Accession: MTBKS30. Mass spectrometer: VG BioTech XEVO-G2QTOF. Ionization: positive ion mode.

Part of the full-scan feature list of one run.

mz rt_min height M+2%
97.970 0.10 6.6e1 -
141.959 0.20 7.2e1 -
97.969 0.43 5.7e1 -
97.973 0.56 3.7e1 -
97.967 0.65 9.5e1 -
132.138 1.28 3.2e2 -
68.997 1.45 3.7e1 -
151.075 2.04 5.3e2 -
164.040 2.14 8.6e1 -
163.038 2.16 7.1e2 -
145.025 2.18 1.7e2 -
135.043 2.18 1.5e2 -
89.036 2.18 8.4e1 -
120.080 2.27 5.9e2 -
163.038 2.43 1.3e2 -
251.137 2.55 1.4e2 -
117.031 2.68 1.9e2 -
89.038 2.68 7.9e1 -
163.038 2.69 6.8e2 -
273.063 2.81 9.1e1 -
691.191 2.84 2.3e2 -
448.113 2.86 1.8e2 -
273.066 2.91 6.3e1 -
163.038 2.93 1.2e2 -
139.040 2.95 4.1e1 -
692.184 2.95 3.6e1 -
89.037 3.06 1.4e2 -
337.089 3.06 3.7e1 -
163.038 3.08 1.0e4 1
145.028 3.08 1.2e3 -
135.042 3.08 5.6e2 -
355.103 3.08 4.9e2 -
79.057 3.08 4.3e1 -
117.033 3.10 4.8e2 -
89.041 3.10 9.4e1 -
107.049 3.10 8.1e1 -
136.048 3.10 6.4e1 -
163.038 3.39 1.4e3 -
135.049 3.40 9.9e1 -
145.027 3.43 2.3e2 -
117.036 3.43 1.7e2 -
89.036 3.43 8.8e1 -
93.071 3.45 5.7e1 -
149.095 3.46 2.6e2 -
189.125 3.46 2.1e2 -
119.086 3.46 1.6e2 -
151.151 3.46 9.5e1 -
121.099 3.47 1.1e2 -
123.117 3.47 5.6e1 -
207.138 3.48 4.0e2 -
123.081 3.48 2.5e2 -
135.116 3.48 8.7e1 -
161.131 3.48 7.4e1 -
137.097 3.48 5.6e1 -
150.095 3.48 2.4e1 -
165.125 3.49 9.5e1 -
105.068 3.49 7.3e1 -
666.219 3.65 3.0e2 -
648.234 3.65 3.5e1 -
916.223 3.76 2.3e2 -
649.217 3.88 4.8e3 -
509.184 3.88 1.0e3 -
510.181 3.88 7.7e2 -
585.193 3.88 1.7e2 -
147.080 3.88 1.5e2 -
584.201 3.88 9.5e1 -
171.082 3.92 5.5e1 -
632.218 3.98 2.2e2 -
649.226 4.64 2.2e2 -
650.229 4.64 2.1e2 -
632.218 4.64 3.9e2 -
511.204 4.64 1.3e2 -
512.198 4.64 9.1e1 -
648.212 4.66 1.5e3 -
509.181 4.66 1.3e3 -
491.171 4.66 2.8e2 -
631.218 4.66 1.2e2 -
634.199 4.66 3.9e1 -
631.198 4.67 3.3e2 -
510.174 4.67 1.0e2 -
493.180 4.67 9.0e1 -
510.207 4.67 5.6e1 -
632.223 4.70 4.6e2 -
634.231 4.70 6.9e1 -
651.215 4.78 3.2e2 -
649.214 4.79 3.2e3 -
510.187 4.79 4.9e2 -
481.185 4.86 6.4e2 -
124.021 4.86 1.5e2 -
451.137 4.86 4.2e1 -
648.213 4.87 1.4e4 15
527.191 4.87 2.0e3 7
122.026 4.87 1.9e3 -
630.201 4.87 1.7e3 -
491.167 4.87 5.4e2 -
510.186 4.87 4.3e2 -
463.177 4.87 4.1e2 -
651.226 4.87 2.6e2 -
651.204 4.87 2.6e2 -
499.207 4.87 2.2e2 -
633.190 4.87 7.2e1 -
631.212 4.88 4.5e2 -
631.187 4.88 3.4e2 -
481.184 5.03 4.2e1 -
528.205 5.03 1.4e2 -
527.192 5.05 4.9e2 -
493.184 5.28 4.0e2 -
465.186 5.29 1.1e2 -
511.178 5.31 1.5e2 -
467.187 5.31 5.7e1 -
155.086 5.32 1.4e2 -
159.079 5.32 3.5e1 -
511.195 5.33 3.2e2 -
499.191 5.44 1.1e2 -
625.163 5.45 4.0e2 -
527.191 5.45 2.4e2 -
499.182 5.45 6.5e1 -
607.153 5.46 7.6e1 -
510.174 5.48 9.5e1 -
500.205 5.48 4.9e1 -
625.150 5.51 2.8e2 -
607.136 5.52 4.5e1 -
431.158 5.53 4.6e1 -
626.178 5.56 6.5e1 -
509.185 5.59 3.2e2 -
509.173 5.68 2.4e2 -
463.184 5.68 1.7e2 -
131.085 5.68 4.5e1 -
636.323 5.71 5.7e2 -
618.311 5.71 7.3e1 -
483.202 5.81 2.1e3 -
465.188 5.81 1.3e2 -
466.191 5.86 7.1e1 -
447.184 5.90 5.5e1 -
544.199 6.36 4.3e1 -
494.181 6.59 2.1e2 -
189.090 6.59 6.0e1 -
493.189 6.60 9.6e2 -
449.202 6.61 1.0e2 -
145.065 6.62 8.4e1 -
185.095 6.62 7.6e1 -
187.076 6.62 2.5e2 -
475.182 6.62 1.6e2 -
143.088 6.62 4.0e1 -
149.023 7.42 4.0e2 -
1021.391 7.70 5.3e2 -
511.198 7.71 1.3e3 6
493.185 7.71 4.2e2 -
1021.367 7.71 4.1e2 -
1023.378 7.72 9.0e1 -
494.197 7.72 5.4e1 -
147.932 12.62 1.8e2 -
141.983 12.80 9.2e1 -
143.958 12.82 5.4e1 -
97.970 13.03 8.7e1 -
97.969 13.43 1.7e2 -
141.958 13.49 9.9e1 -
97.972 13.56 8.9e1 -
141.954 13.57 8.0e1 -
97.965 13.61 1.0e2 -
97.968 13.63 2.4e2 -
141.960 13.70 5.0e1 -
141.956 13.71 1.3e2 -
97.968 13.73 1.5e2 -
97.972 13.77 1.5e2 -
141.958 13.82 1.9e2 -
97.967 13.89 1.6e2 -
97.970 14.00 1.2e2 -
141.957 14.07 9.8e1 -
97.969 14.10 2.0e2 -
97.969 14.19 1.1e2 -
141.957 14.32 6.2e1 -
97.968 14.40 9.3e1 -
141.951 14.47 3.2e1 -
141.960 14.49 4.6e1 -
97.964 14.58 8.3e1 -
97.972 14.62 8.8e1 -
141.962 14.69 5.9e1 -
97.967 14.78 9.7e1 -
141.958 14.83 9.0e1 -
